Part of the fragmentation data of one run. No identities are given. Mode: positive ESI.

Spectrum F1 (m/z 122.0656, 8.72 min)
• (106.066,100)
• (107.071,96)
• (107.097,4)
• (108.076,22)

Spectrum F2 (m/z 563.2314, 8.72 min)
• (127.850,28)
• (138.912,29)
• (158.918,37)
• (158.964,43)
• (173.072,27)
• (209.085,28)
• (226.953,76)
• (243.133,31)
• (280.777,38)
• (281.291,28)
• (282.277,43)
• (293.050,29)
• (318.137,40)
• (327.329,33)
• (329.240,33)
• (357.148,33)
• (371.170,33)
• (402.750,36)
• (429.678,30)
• (437.240,28)
• (449.294,33)
• (496.893,29)
• (497.257,37)
• (498.577,36)
• (505.282,31)
• (533.869,35)
• (538.233,28)
• (546.967,29)
• (559.696,30)
• (560.398,29)
• (560.527,51)
• (560.882,28)
• (561.397,100)
• (561.477,33)
• (561.518,36)

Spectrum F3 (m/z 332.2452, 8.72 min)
• (104.064,40)
• (129.987,44)
• (145.813,21)
• (158.089,31)
• (159.939,33)
• (240.266,100)
• (274.180,35)
• (286.124,15)
• (289.176,46)
• (318.204,22)

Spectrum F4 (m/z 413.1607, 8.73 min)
• (148.946,20)
• (172.118,100)
• (173.080,39)
• (220.196,14)
• (283.253,36)
• (285.122,60)
• (286.306,66)
• (297.273,34)
• (343.224,38)
• (346.176,11)
• (371.074,55)
• (371.151,40)
• (372.152,24)
• (393.248,56)

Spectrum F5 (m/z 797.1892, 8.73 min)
• (130.001,42)
• (136.113,38)
• (137.108,50)
• (139.051,46)
• (178.965,40)
• (195.088,39)
• (200.947,54)
• (207.130,45)
• (213.003,45)
• (226.956,47)
• (229.005,40)
• (249.093,43)
• (250.175,53)
• (255.924,43)
• (284.998,42)
• (320.865,56)
• (323.996,38)
• (365.155,50)
• (373.101,40)
• (384.044,39)
• (391.297,39)
• (403.905,39)
• (407.246,48)
• (411.363,46)
• (439.148,51)
• (462.203,41)
• (543.857,63)
• (573.453,46)
• (581.420,42)
• (686.441,68)
• (701.729,39)
• (727.446,39)
• (756.546,38)
• (793.520,100)
• (795.149,42)
• (795.537,79)

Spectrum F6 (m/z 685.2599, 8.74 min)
• (203.911,86)
• (251.050,67)
• (258.077,78)
• (259.108,80)
• (261.101,69)
• (264.936,78)
• (277.107,92)
• (291.162,87)
• (298.916,73)
• (329.255,77)
• (342.233,78)
• (343.268,72)
• (357.152,100)
• (395.291,77)
• (398.106,70)
• (441.336,70)
• (455.377,75)
• (465.189,73)
• (496.270,78)
• (497.275,89)
• (550.953,75)
• (559.488,84)
• (583.899,69)
• (587.174,69)
• (597.267,67)
• (600.282,70)
• (601.521,73)
• (629.596,84)
• (631.410,81)
• (653.509,67)
• (676.480,73)
• (677.796,73)
• (682.457,70)
• (682.922,69)
• (683.433,83)
• (683.529,75)

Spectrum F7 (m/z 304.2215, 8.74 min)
• (103.084,18)
• (146.075,20)
• (166.835,16)
• (172.107,21)
• (212.236,100)
• (213.242,25)
• (217.229,6)
• (261.127,13)
• (274.120,10)

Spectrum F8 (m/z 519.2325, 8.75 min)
• (106.945,20)
• (107.962,31)
• (134.999,25)
• (138.973,27)
• (149.045,26)
• (158.963,12)
• (161.093,23)
• (209.082,25)
• (209.102,16)
• (226.955,22)
• (239.152,25)
• (252.880,27)
• (270.311,25)
• (273.169,24)
• (283.026,32)
• (288.175,34)
• (295.115,22)
• (298.349,31)
• (299.053,25)
• (320.138,20)
• (333.177,21)
• (358.191,6)
• (376.685,34)
• (382.302,27)
• (385.187,18)
• (407.236,59)
• (408.240,24)
• (452.240,19)
• (500.311,20)
• (515.439,18)
• (516.352,18)
• (516.524,19)
• (517.364,100)

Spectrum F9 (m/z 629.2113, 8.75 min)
• (139.039,49)
• (156.980,54)
• (158.960,81)
• (193.003,78)
• (225.147,66)
• (269.170,47)
• (283.263,68)
• (301.205,47)
• (303.121,51)
• (309.281,61)
• (311.298,76)
• (329.215,54)
• (343.128,61)
• (353.139,59)
• (357.152,71)
• (360.375,86)
• (385.172,58)
• (389.264,61)
• (389.394,54)
• (398.789,54)
• (427.264,66)
• (429.315,100)
• (513.385,53)
• (521.289,47)
• (543.384,61)
• (561.292,54)
• (561.373,54)
• (568.862,71)
• (575.332,54)
• (618.875,54)
• (626.389,90)
• (626.419,68)
• (626.862,66)
• (627.380,83)
• (627.470,64)
• (627.581,53)

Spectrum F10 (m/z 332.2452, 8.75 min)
• (99.094,20)
• (108.082,19)
• (136.107,13)
• (160.975,16)
• (200.141,18)
• (240.271,100)
• (268.312,8)
• (285.135,16)
• (317.151,13)
• (319.206,25)

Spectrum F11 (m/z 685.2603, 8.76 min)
• (107.966,76)
• (217.056,78)
• (435.224,80)
• (496.270,96)
• (594.391,93)
• (642.757,73)
• (665.423,77)
• (667.673,95)
• (678.019,80)
• (682.770,81)
• (683.430,81)
• (683.565,100)
• (685.268,88)

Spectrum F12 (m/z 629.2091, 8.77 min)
• (118.876,67)
• (133.075,71)
• (135.004,55)
• (161.033,45)
• (173.153,37)
• (188.064,68)
• (213.084,59)
• (227.963,41)
• (255.154,44)
• (269.252,40)
• (282.326,55)
• (311.298,57)
• (327.120,39)
• (355.165,59)
• (359.375,55)
• (387.296,41)
• (465.207,39)
• (485.290,43)
• (487.453,44)
• (496.800,57)
• (503.298,40)
• (503.838,57)
• (512.339,43)
• (529.331,43)
• (554.889,51)
• (563.388,41)
• (564.376,47)
• (576.426,43)
• (585.429,43)
• (601.438,45)
• (625.403,59)
• (626.359,61)
• (626.932,61)
• (627.350,100)
• (627.445,73)
• (627.508,57)

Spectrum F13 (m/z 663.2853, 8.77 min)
• (128.142,15)
• (132.986,15)
• (133.071,16)
• (135.080,15)
• (208.010,16)
• (223.264,15)
• (225.078,19)
• (226.086,17)
• (226.948,15)
• (259.958,17)
• (281.277,16)
• (307.114,25)
• (309.289,16)
• (311.300,34)
• (327.071,26)
• (336.166,19)
• (345.896,21)
• (371.166,16)
• (377.199,18)
• (383.140,38)
• (399.219,19)
• (407.155,18)
• (439.207,100)
• (440.207,29)
• (457.327,17)
• (463.376,17)
• (495.266,65)
• (495.321,33)
• (496.275,31)
• (497.270,25)
• (551.327,76)
• (552.332,32)
• (607.355,19)
• (608.396,17)
• (661.461,96)
• (661.552,18)

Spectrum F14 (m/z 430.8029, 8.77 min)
• (158.966,53)
• (160.962,15)
• (161.096,25)
• (171.017,29)
• (223.094,22)
• (226.945,26)
• (247.246,44)
• (309.296,30)
• (311.292,100)
• (312.310,26)
• (312.345,35)
• (370.158,19)
• (376.071,15)
• (428.330,36)
• (429.047,38)

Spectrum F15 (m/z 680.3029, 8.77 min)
• (116.051,15)
• (144.080,15)
• (216.930,15)
• (251.055,16)
• (265.970,14)
• (294.241,18)
• (298.279,15)
• (308.107,14)
• (310.834,15)
• (327.081,23)
• (363.165,14)
• (383.144,64)
• (384.143,17)
• (385.149,22)
• (409.061,15)
• (439.202,74)
• (442.487,15)
• (495.266,100)
• (496.264,56)
• (497.273,15)
• (551.328,52)
• (552.336,55)
• (553.329,15)
• (563.667,17)
• (576.822,15)
• (577.606,15)
• (607.396,93)
• (608.383,31)
• (608.390,37)
• (610.093,24)
• (613.324,16)
• (625.622,15)
• (632.946,14)
• (640.423,16)
• (677.449,39)
• (678.486,24)

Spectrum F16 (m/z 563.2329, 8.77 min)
• (108.148,26)
• (158.956,45)
• (185.898,40)
• (213.104,29)
• (226.952,85)
• (250.886,28)
• (267.033,40)
• (269.255,36)
• (274.879,39)
• (281.314,55)
• (282.273,37)
• (303.204,33)
• (309.331,52)
• (310.305,41)
• (371.163,51)
• (394.346,33)
• (400.906,39)
• (448.823,43)
• (456.062,38)
• (500.382,26)
• (507.270,48)
• (525.395,52)
• (543.370,60)
• (560.266,35)
• (560.386,72)
• (560.421,50)
• (560.458,52)
• (560.507,76)
• (560.591,50)
• (561.395,100)

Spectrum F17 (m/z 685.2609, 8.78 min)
• (497.274,100)

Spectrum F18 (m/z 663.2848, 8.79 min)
• (101.998,10)
• (121.018,12)
• (122.092,11)
• (129.987,8)
• (133.066,8)
• (147.114,17)
• (207.070,9)
• (215.754,9)
• (219.199,9)
• (243.928,9)
• (251.048,15)
• (288.229,12)
• (294.254,8)
• (308.105,9)
• (327.081,36)
• (342.881,10)
• (383.145,30)
• (384.144,25)
• (385.164,11)
• (439.197,56)
• (440.208,29)
• (454.975,12)
• (489.310,12)
• (495.265,100)
• (496.265,25)
• (497.275,15)
• (551.327,67)
• (552.327,23)
• (553.331,12)
• (603.451,18)
• (607.388,34)
• (608.397,13)
• (628.393,10)
• (634.384,8)
• (660.468,9)
• (661.469,41)

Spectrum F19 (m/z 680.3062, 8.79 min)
• (129.972,9)
• (156.081,11)
• (189.059,9)
• (291.081,12)
• (293.252,9)
• (300.066,11)
• (327.081,24)
• (380.146,10)
• (383.139,20)
• (384.143,19)
• (385.140,13)
• (389.155,10)
• (396.218,10)
• (420.434,10)
• (436.142,9)
• (439.207,70)
• (440.207,35)
• (441.221,11)
• (445.860,9)
• (478.688,9)
• (495.268,100)
• (496.268,52)
• (497.272,9)
• (510.472,9)
• (551.327,72)
• (552.331,24)
• (554.337,9)
• (607.390,60)
• (608.393,26)
• (609.393,11)
• (663.436,12)
• (664.456,14)
• (669.207,11)
• (677.467,21)
• (678.185,10)
• (678.478,14)

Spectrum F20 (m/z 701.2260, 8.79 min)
• (158.965,62)
• (216.922,26)
• (226.952,100)
• (252.867,18)
• (274.147,27)
• (289.989,22)
• (311.309,20)
• (313.296,24)
• (320.192,18)
• (320.862,18)
• (330.230,17)
• (347.173,28)
• (360.867,23)
• (371.155,18)
• (379.239,17)
• (388.237,17)
• (411.238,24)
• (414.886,26)
• (462.233,20)
• (479.263,22)
• (495.267,18)
• (573.477,17)
• (589.390,22)
• (616.536,19)
• (620.887,24)
• (623.051,18)
• (665.464,17)
• (671.387,19)
• (681.626,18)
• (697.522,18)
• (697.592,19)
• (697.663,21)
• (698.428,20)
• (698.976,20)
• (699.460,28)
• (699.670,17)

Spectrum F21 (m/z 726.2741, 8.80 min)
• (685.435,100)
• (686.438,38)
• (687.440,11)

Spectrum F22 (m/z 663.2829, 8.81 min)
• (153.003,5)
• (158.966,8)
• (179.106,6)
• (183.076,7)
• (189.018,6)
• (207.061,10)
• (229.899,7)
• (282.761,6)
• (307.112,7)
• (308.083,5)
• (327.078,11)
• (328.085,8)
• (346.791,6)
• (363.161,6)
• (371.158,6)
• (381.459,6)
• (383.139,44)
• (384.143,17)
• (385.135,7)
• (439.203,83)
• (440.084,7)
• (440.206,9)
• (442.223,6)
• (479.244,7)
• (495.265,100)
• (496.263,61)
• (497.264,9)
• (497.303,6)
• (550.221,7)
• (551.327,63)
• (552.331,12)
• (553.337,6)
• (607.399,18)
• (608.394,10)
• (621.467,6)
• (661.470,22)

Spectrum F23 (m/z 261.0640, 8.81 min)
• (205.130,100)
• (230.098,67)
• (258.945,33)
• (259.163,35)

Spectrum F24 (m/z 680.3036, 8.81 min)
• (115.105,8)
• (251.129,8)
• (262.086,8)
• (284.726,8)
• (307.109,15)
• (307.360,9)
• (313.327,7)
• (327.079,19)
• (328.969,8)
• (362.945,8)
• (383.140,46)
• (411.084,7)
• (428.277,9)
• (439.205,63)
• (440.202,32)
• (441.221,7)
• (495.266,100)
• (496.269,29)
• (497.035,8)
• (497.278,8)
• (527.237,8)
• (550.865,9)
• (551.328,76)
• (551.384,10)
• (552.333,40)
• (584.168,9)
• (603.412,9)
• (607.386,59)
• (608.401,20)
• (610.693,9)
• (613.249,7)
• (663.459,12)
• (665.481,8)
• (677.472,13)
• (678.419,14)
• (678.471,12)

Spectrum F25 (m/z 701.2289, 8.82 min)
• (117.091,32)
• (129.983,29)
• (134.106,25)
• (158.967,26)
• (194.971,30)
• (200.955,32)
• (226.953,100)
• (233.045,19)
• (265.957,32)
• (298.916,29)
• (300.995,19)
• (311.298,19)
• (362.945,25)
• (367.132,23)
• (375.195,19)
• (441.324,20)
• (443.279,17)
• (468.402,25)
• (487.317,20)
• (557.480,18)
• (570.150,18)
• (659.399,21)
• (665.931,21)
• (676.708,34)
• (685.451,30)
• (697.408,27)
• (698.354,24)
• (698.467,23)
• (698.643,19)
• (699.017,25)
• (699.472,32)

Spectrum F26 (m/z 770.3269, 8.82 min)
• (106.086,7)
• (108.080,100)
• (109.084,22)
• (109.117,7)
• (153.055,6)
• (158.963,7)
• (159.966,8)
• (187.104,7)
• (194.127,6)
• (206.143,8)
• (207.136,7)
• (213.017,9)
• (219.073,8)
• (226.950,12)
• (243.937,7)
• (252.873,8)
• (256.979,8)
• (259.150,8)
• (266.139,9)
• (307.161,6)
• (363.180,7)
• (383.126,7)
• (391.281,9)
• (392.290,9)
• (397.229,6)
• (438.302,6)
• (439.244,9)
• (441.244,7)
• (487.320,10)
• (676.496,6)
• (684.585,7)
• (685.428,25)
• (686.428,8)
• (712.473,7)
• (767.171,7)
• (768.511,7)

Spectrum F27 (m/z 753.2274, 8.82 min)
• (173.048,8)
• (173.067,9)
• (201.127,9)
• (225.034,8)
• (228.136,8)
• (229.154,8)
• (243.940,8)
• (247.153,8)
• (302.126,7)
• (311.305,7)
• (320.145,25)
• (321.165,7)
• (343.766,7)
• (429.373,8)
• (472.268,10)
• (476.391,8)
• (501.322,10)
• (511.425,8)
• (532.288,7)
• (545.371,7)
• (584.390,20)
• (585.384,8)
• (585.402,12)
• (607.405,9)
• (615.123,7)
• (632.681,7)
• (663.478,7)
• (663.689,10)
• (685.432,100)
• (686.434,40)
• (687.165,9)
• (687.431,14)
• (696.521,13)
• (724.208,8)
• (751.506,9)
• (751.559,7)

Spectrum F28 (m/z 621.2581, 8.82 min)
• (115.114,37)
• (158.958,36)
• (181.083,37)
• (186.952,36)
• (226.958,52)
• (235.931,31)
• (283.260,48)
• (305.190,36)
• (309.328,45)
• (338.359,36)
• (340.358,32)
• (349.167,43)
• (358.361,47)
• (359.228,29)
• (372.167,36)
• (389.076,33)
• (410.144,41)
• (416.180,33)
• (439.257,36)
• (470.174,30)
• (485.347,32)
• (492.268,36)
• (497.271,33)
• (516.696,39)
• (544.391,41)
• (553.283,32)
• (554.421,37)
• (586.803,47)
• (588.351,37)
• (590.240,32)
• (614.555,34)
• (617.885,29)
• (618.430,77)
• (618.476,37)
• (619.424,100)
• (619.737,51)

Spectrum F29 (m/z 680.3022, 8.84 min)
• (99.922,7)
• (147.116,6)
• (216.921,6)
• (220.196,5)
• (253.041,9)
• (311.178,6)
• (327.083,11)
• (328.076,9)
• (365.071,6)
• (383.139,31)
• (384.144,11)
• (394.176,7)
• (413.213,6)
• (414.225,8)
• (439.200,62)
• (440.209,24)
• (457.733,7)
• (495.265,100)
• (496.073,7)
• (496.266,38)
• (497.267,13)
• (551.327,62)
• (552.333,11)
• (607.388,41)
• (608.391,30)
• (609.391,7)
• (631.519,6)
• (654.960,6)
• (658.504,6)
• (663.447,20)
• (663.524,6)
• (664.459,9)
• (676.925,6)
• (677.412,7)
• (677.470,11)
• (677.718,10)

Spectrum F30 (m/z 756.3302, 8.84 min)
• (147.069,17)
• (216.063,14)
• (221.039,15)
• (225.227,15)
• (226.952,31)
• (228.047,14)
• (229.148,14)
• (237.744,19)
• (256.137,39)
• (262.131,14)
• (264.165,20)
• (265.959,16)
• (274.143,35)
• (292.185,14)
• (302.146,24)
• (303.159,16)
• (319.121,16)
• (320.147,32)
• (321.148,14)
• (326.990,17)
• (346.194,18)
• (378.901,14)
• (515.283,14)
• (566.326,14)
• (584.387,23)
• (614.743,18)
• (644.424,23)
• (645.413,16)
• (685.433,100)
• (686.247,14)
• (686.434,67)
• (687.442,38)
• (696.517,23)
• (699.522,14)
• (716.350,16)
• (752.495,14)

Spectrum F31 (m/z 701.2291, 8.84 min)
• (139.074,42)
• (158.961,98)
• (226.953,100)
• (243.114,35)
• (268.971,39)
• (294.937,27)
• (309.128,41)
• (312.302,30)
• (314.311,31)
• (316.318,47)
• (329.243,37)
• (344.128,31)
• (350.149,35)
• (359.152,32)
• (362.918,42)
• (416.196,25)
• (427.206,29)
• (441.236,46)
• (457.052,26)
• (477.312,37)
• (507.808,44)
• (541.400,24)
• (541.756,37)
• (562.467,31)
• (564.381,34)
• (575.704,36)
• (592.379,33)
• (617.484,27)
• (634.419,34)
• (685.429,27)
• (687.426,32)
• (698.614,45)
• (698.690,30)
• (699.445,32)
• (699.478,31)
• (699.543,25)

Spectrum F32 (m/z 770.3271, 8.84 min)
• (107.970,9)
• (108.079,100)
• (109.080,28)
• (110.079,8)
• (158.962,9)
• (190.932,8)
• (213.011,9)
• (225.030,10)
• (226.949,39)
• (227.957,8)
• (229.004,8)
• (235.100,11)
• (252.886,12)
• (266.948,8)
• (292.962,8)
• (311.235,9)
• (364.942,8)
• (437.769,8)
• (438.272,10)
• (440.747,10)
• (465.786,10)
• (480.357,11)
• (541.178,10)
• (553.343,8)
• (582.760,8)
• (621.437,11)
• (640.675,9)
• (677.091,8)
• (685.434,12)
• (686.430,14)
• (686.502,8)
• (711.320,9)
• (727.368,11)
• (727.478,9)
• (766.525,8)
• (768.504,8)

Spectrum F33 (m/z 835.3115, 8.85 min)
• (135.087,8)
• (157.132,8)
• (159.089,7)
• (159.157,8)
• (163.856,9)
• (170.167,9)
• (171.098,11)
• (172.111,13)
• (172.151,7)
• (173.078,100)
• (173.113,11)
• (174.083,17)
• (174.129,7)
• (175.079,7)
• (175.121,20)
• (176.122,7)
• (176.834,6)
• (183.210,9)
• (208.093,7)
• (226.954,17)
• (236.981,8)
• (265.069,9)
• (361.180,8)
• (362.928,7)
• (370.039,7)
• (478.461,7)
• (494.107,7)
• (625.895,7)
• (664.863,7)
• (685.431,9)
• (686.435,10)
• (703.417,7)
• (742.668,7)
• (779.468,7)
• (781.809,7)
• (816.532,7)

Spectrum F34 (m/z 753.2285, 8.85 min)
• (100.109,5)
• (129.985,6)
• (134.115,5)
• (149.043,6)
• (159.124,7)
• (201.127,6)
• (274.147,7)
• (289.182,6)
• (293.163,6)
• (299.060,7)
• (320.146,5)
• (372.156,6)
• (383.132,6)
• (431.255,5)
• (433.068,5)
• (435.315,6)
• (439.958,6)
• (453.930,7)
• (515.308,5)
• (584.381,17)
• (669.464,9)
• (679.258,5)
• (684.991,6)
• (685.314,7)
• (685.431,100)
• (686.433,43)
• (686.523,7)
• (687.446,7)
• (688.457,5)
• (696.518,14)
• (697.518,7)
• (703.444,6)
• (704.463,5)
• (749.532,8)
• (750.536,6)
• (751.531,8)

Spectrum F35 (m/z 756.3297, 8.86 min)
• (95.067,12)
• (148.868,13)
• (150.041,17)
• (158.962,12)
• (176.085,15)
• (182.962,11)
• (197.970,12)
• (204.167,11)
• (207.130,13)
• (216.925,23)
• (226.957,12)
• (242.934,11)
• (246.153,13)
• (265.972,25)
• (274.144,22)
• (288.158,13)
• (299.057,17)
• (302.131,13)
• (320.144,12)
• (360.141,23)
• (380.938,12)
• (420.993,13)
• (517.311,14)
• (551.325,13)
• (582.385,12)
• (584.398,21)
• (585.383,13)
• (645.414,13)
• (685.432,100)
• (686.435,51)
• (687.439,27)
• (696.513,20)
• (697.514,19)
• (700.348,13)
• (713.519,14)
• (753.964,14)

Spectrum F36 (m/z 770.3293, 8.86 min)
• (95.959,10)
• (104.111,6)
• (107.881,6)
• (108.081,100)
• (109.080,6)
• (111.071,7)
• (129.985,12)
• (191.103,6)
• (226.950,22)
• (227.957,7)
• (242.760,7)
• (243.934,6)
• (298.228,7)
• (358.157,6)
• (362.921,11)
• (371.163,6)
• (378.289,7)
• (391.285,6)
• (421.262,14)
• (438.231,6)
• (439.202,6)
• (441.253,7)
• (495.271,10)
• (497.279,6)
• (517.397,6)
• (583.312,6)
• (657.121,8)
• (685.427,16)
• (686.435,7)
• (701.402,6)
• (701.508,6)
• (711.346,6)
• (734.560,6)
• (767.521,7)
• (768.152,8)

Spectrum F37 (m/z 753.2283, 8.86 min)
• (158.968,9)
• (197.081,8)
• (204.113,9)
• (225.141,8)
• (226.945,11)
• (228.131,10)
• (228.203,9)
• (256.142,10)
• (274.144,15)
• (281.057,8)
• (284.121,9)
• (292.165,11)
• (293.701,8)
• (295.933,10)
• (302.145,8)
• (305.155,10)
• (320.146,21)
• (323.230,8)
• (361.154,10)
• (423.229,8)
• (424.270,10)
• (426.265,11)
• (439.204,12)
• (472.260,11)
• (532.293,9)
• (537.120,9)
• (645.407,9)
• (685.431,100)
• (686.439,43)
• (696.515,11)
• (712.494,8)
• (715.999,8)
• (732.231,9)
• (749.523,11)
• (751.469,8)
• (751.511,26)

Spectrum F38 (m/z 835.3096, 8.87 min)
• (129.985,5)
• (154.147,7)
• (158.974,6)
• (169.088,7)
• (170.099,13)
• (171.069,6)
• (171.099,6)
• (172.114,16)
• (172.178,7)
• (173.017,6)
• (173.078,100)
• (174.081,23)
• (174.125,13)
• (175.124,30)
• (176.144,15)
• (177.130,6)
• (226.950,25)
• (257.934,7)
• (283.266,6)
• (294.896,5)
• (305.266,6)
• (319.057,5)
• (350.220,6)
• (362.929,9)
• (377.763,5)
• (398.229,7)
• (523.354,5)
• (560.237,6)
• (642.924,5)
• (685.435,10)
• (686.419,6)
• (701.418,5)
• (750.536,5)
• (802.506,5)
• (832.587,5)
• (832.625,5)

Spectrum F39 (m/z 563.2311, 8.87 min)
• (117.147,12)
• (129.983,17)
• (142.976,16)
• (148.983,11)
• (152.071,15)
• (158.961,14)
• (240.113,13)
• (305.155,16)
• (312.324,12)
• (324.157,16)
• (357.129,14)
• (367.906,17)
• (371.074,21)
• (375.145,15)
• (427.733,12)
• (481.413,14)
• (525.669,14)
• (528.456,11)
• (533.634,14)
• (539.036,19)
• (559.498,10)
• (560.392,19)
• (560.404,16)
• (560.859,22)
• (561.318,14)
• (561.361,17)
• (561.399,100)
• (561.571,15)

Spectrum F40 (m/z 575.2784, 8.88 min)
• (129.987,58)
• (151.077,24)
• (158.958,22)
• (226.936,17)
• (240.956,19)
• (271.153,18)
• (301.205,22)
• (331.707,23)
• (350.228,29)
• (351.165,26)
• (352.182,20)
• (371.174,27)
• (374.020,20)
• (387.159,30)
• (391.935,18)
• (397.979,18)
• (400.185,16)
• (428.507,18)
• (454.511,18)
• (460.258,16)
• (463.251,18)
• (463.302,100)
• (464.246,18)
• (464.305,55)
• (485.351,25)
• (489.864,24)
• (490.353,26)
• (509.352,24)
• (517.402,16)
• (521.293,18)
• (536.111,29)
• (541.344,18)
• (572.457,17)
• (573.426,19)
• (573.468,23)
• (573.548,20)

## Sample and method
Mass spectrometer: maXis
Preparation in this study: Compounds diluted from 10 mM DMSO stock into methanol to 10 µM; Kinetex C18 column, 7 min water-acetonitrile gradient with 0.1% formic acid, Bruker maXis qTOF, positive ESI, data-dependent MS/MS.
Sample: method: Bruker maXis qTOF, C18, positive ESI, data-dependent MS/MS; extract: methanol; run type: standard; material: Cyclo(tryptophyltryptophyl)
Dataset: Pretwick Phytochemical Library (NIH)
MassIVE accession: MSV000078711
